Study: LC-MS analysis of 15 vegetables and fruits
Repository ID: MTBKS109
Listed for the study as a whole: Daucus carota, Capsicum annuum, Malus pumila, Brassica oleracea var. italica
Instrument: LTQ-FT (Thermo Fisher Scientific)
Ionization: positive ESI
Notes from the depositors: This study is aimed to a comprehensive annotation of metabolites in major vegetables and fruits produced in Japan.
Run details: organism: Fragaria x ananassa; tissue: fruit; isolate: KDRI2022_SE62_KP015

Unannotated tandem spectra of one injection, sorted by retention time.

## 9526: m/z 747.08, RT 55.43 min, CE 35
729.41 100
701.17 96
603.30 88
588.35 86
728.61 73
711.24 70
541.14 59
575.19 57
299.31 54
480.61 49
352.28 48
648.55 47
566.35 41
439.23 40
303.33 39
284.08 37
667.22 37
367.03 33
649.39 32
486.13 29
272.31 28
652.03 25

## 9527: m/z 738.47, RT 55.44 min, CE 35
685.16 100
234.80 11
569.41 11
511.25 10
702.35 8
453.00 6
612.33 6
716.66 6
713.42 5
278.97 5
526.70 5
427.30 4
409.25 4
576.52 4
627.18 4
650.23 3
670.41 3
599.03 3
365.09 3
720.28 3
336.99 3
568.51 3

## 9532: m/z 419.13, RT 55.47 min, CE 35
257.03 100
401.09 5

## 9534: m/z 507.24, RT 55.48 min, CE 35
489.20 100
471.28 45
258.89 33
488.50 32
452.99 29
461.08 29
337.20 21
477.42 19
470.61 18
292.04 18
415.90 17
421.19 16
290.88 16
491.90 16
335.12 16
479.10 15
404.43 15
223.16 15
205.02 14
317.14 13
431.25 13
266.63 12

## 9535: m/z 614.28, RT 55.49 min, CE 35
555.45 100
596.46 64
589.82 27
471.66 23
539.30 16
438.17 15
591.25 14
404.26 14
568.02 13
378.11 11
553.98 11
531.53 10
586.09 10
456.24 10
418.57 9
307.39 8
306.18 8
520.01 8
483.45 8
597.51 8
512.90 8
423.40 7

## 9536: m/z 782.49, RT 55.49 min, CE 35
729.28 100
728.68 21
323.19 10
234.87 9
555.27 7
613.10 6
277.11 4
367.32 4
278.99 4
764.15 3
768.59 3
513.04 3
497.46 3
613.70 3
727.17 3
471.20 3
641.23 2
635.05 2
570.68 2
489.25 2

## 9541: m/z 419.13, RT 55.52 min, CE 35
257.12 100
401.19 4

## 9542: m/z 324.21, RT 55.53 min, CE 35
268.13 100
212.07 3

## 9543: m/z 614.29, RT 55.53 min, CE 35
596.44 100
555.38 78
578.14 74
338.99 59
573.09 57
367.20 48
570.06 37
568.03 33
492.38 33
507.09 32
524.18 30
452.31 26
597.39 24
551.77 24
442.68 20
433.22 19
246.52 18
451.54 17
176.98 16
411.18 15
496.78 15
268.16 14

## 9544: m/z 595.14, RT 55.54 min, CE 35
287.12 100
309.18 30
577.26 29
291.10 27
537.37 14
329.23 11
507.55 10
509.34 9
520.18 8
506.78 7
521.18 7
553.85 5
497.23 5
549.30 5
577.98 4
399.62 4
473.43 4
535.47 4
213.17 4
448.44 3
566.93 3
357.17 3

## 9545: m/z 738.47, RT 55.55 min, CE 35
685.04 100
234.97 18
511.28 16
569.04 13
453.17 6
720.36 5
648.33 5
409.26 5
708.08 4
279.18 4
716.64 4
365.30 4
563.29 3
657.99 3
713.72 3
577.67 3
642.08 3
626.78 3
366.86 3
430.03 3
319.24 3
427.23 3

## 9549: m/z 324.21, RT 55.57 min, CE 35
268.15 100
212.10 3

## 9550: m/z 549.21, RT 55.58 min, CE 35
531.31 100
530.61 47
472.05 40
513.08 27
211.69 20
417.23 19
495.41 17
341.08 17
445.14 15
299.38 13
508.96 11
503.28 11
366.84 10
387.06 10
539.74 10
500.25 10
309.42 10
385.28 10
519.34 10
310.19 9
501.20 9
351.09 8

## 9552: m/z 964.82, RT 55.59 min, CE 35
946.36 100
956.56 61
834.26 40
832.40 36
455.16 30
875.14 25
802.34 14
884.26 13
780.34 12
768.05 10
833.29 9

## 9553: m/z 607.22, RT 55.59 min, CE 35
410.23 100
577.27 99
411.19 22
559.31 21
423.27 17
392.35 16
364.85 15
589.09 14
589.75 12
529.30 11
561.17 10
578.40 10
405.98 9
381.23 9
571.09 8
395.27 7
380.21 7
475.04 7
496.50 7
588.07 7
579.77 7
553.09 7

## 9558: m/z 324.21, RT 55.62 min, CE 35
268.14 100
212.03 3

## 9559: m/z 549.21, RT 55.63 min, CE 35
530.31 100
531.47 41
377.08 34
472.12 22
342.97 17
452.94 16
301.27 15
391.15 15
315.12 14
508.06 14
303.30 14
307.11 14
347.03 13
525.82 12
518.47 12
357.39 11
244.22 11
501.07 10
171.96 9
419.14 9
489.35 9
376.19 9

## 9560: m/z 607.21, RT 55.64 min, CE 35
577.36 100
410.20 60
559.23 28
589.30 28
411.15 18
392.19 15
393.21 12
359.41 11
395.31 11
385.07 9
381.18 8
408.78 7
578.31 7
547.17 7
380.26 7
406.19 6
567.73 6
561.42 6
493.10 6
407.37 5
422.96 5
545.07 5

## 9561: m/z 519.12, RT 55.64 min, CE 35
271.07 100
287.06 12
501.25 7
475.25 4
433.03 3
365.19 2

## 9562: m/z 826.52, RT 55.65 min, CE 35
773.06 100
599.19 14
808.26 13
687.94 12
715.00 8
278.45 7
656.85 7
549.65 6
342.37 6
694.86 5
556.86 5
657.70 5
279.20 5
323.20 4
731.32 4
673.15 4
766.26 4
581.31 4
536.36 4
367.07 4
764.70 4
380.96 3

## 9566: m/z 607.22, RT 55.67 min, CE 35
577.33 100
410.21 93
589.21 32
411.17 24
559.23 24
568.44 17
578.24 14
385.06 12
525.77 10
395.29 9
396.39 9
382.25 9
392.17 8
517.24 8
191.17 7
561.14 7
422.90 7
522.99 7
407.27 7
391.17 6
575.28 6
541.18 6

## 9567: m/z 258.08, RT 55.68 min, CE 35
211.95 100
153.99 14
240.00 9
186.04 6
128.01 5

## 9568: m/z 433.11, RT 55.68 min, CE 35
271.14 100

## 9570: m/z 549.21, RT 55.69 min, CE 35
531.23 100
339.13 51
530.54 44
396.08 32
475.14 28
321.05 28
491.39 17
315.09 16
532.51 16
254.96 15
460.39 15
158.99 15
327.11 15
319.34 14
177.11 12
354.24 12
498.89 11
501.11 11
490.31 11
502.87 10
461.59 10
489.10 10

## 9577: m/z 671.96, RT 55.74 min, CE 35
653.08 100
465.47 89
624.99 78
654.55 77
451.30 51
509.26 49
634.71 48
543.23 43
510.40 37
308.16 32
338.92 30
502.38 29
436.46 29
505.53 27
628.52 25
613.22 24
332.31 24
566.07 22
267.40 20
427.00 19
617.80 19
343.20 16

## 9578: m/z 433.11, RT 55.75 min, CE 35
271.12 100
415.34 3

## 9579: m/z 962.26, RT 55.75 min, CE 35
930.16 100
832.39 85
815.24 78
937.79 74
911.31 53
653.54 36
607.52 33
820.54 26
735.69 23
943.56 15

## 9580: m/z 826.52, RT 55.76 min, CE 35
773.21 100
279.14 14
599.21 11
799.46 9
367.01 9
793.99 9
657.45 9
451.50 7
232.92 7
541.43 6
321.55 6
639.44 6
773.88 4
545.12 4
730.67 4
615.41 3
278.54 3
323.25 3
235.31 3
365.39 2
499.30 2
453.20 2

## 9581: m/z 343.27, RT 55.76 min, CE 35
325.24 100
307.33 4
302.01 4
297.24 2
255.23 2
301.21 2

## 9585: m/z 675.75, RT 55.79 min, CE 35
657.20 100
639.12 21
627.24 13
551.46 11
301.21 8
652.61 8
609.17 8
549.47 8
643.32 7
506.22 6
603.93 6
610.10 6
657.98 6
334.05 6
625.63 6
675.65 6
510.91 6
492.55 5
625.02 5
453.37 5
471.14 4
493.91 4
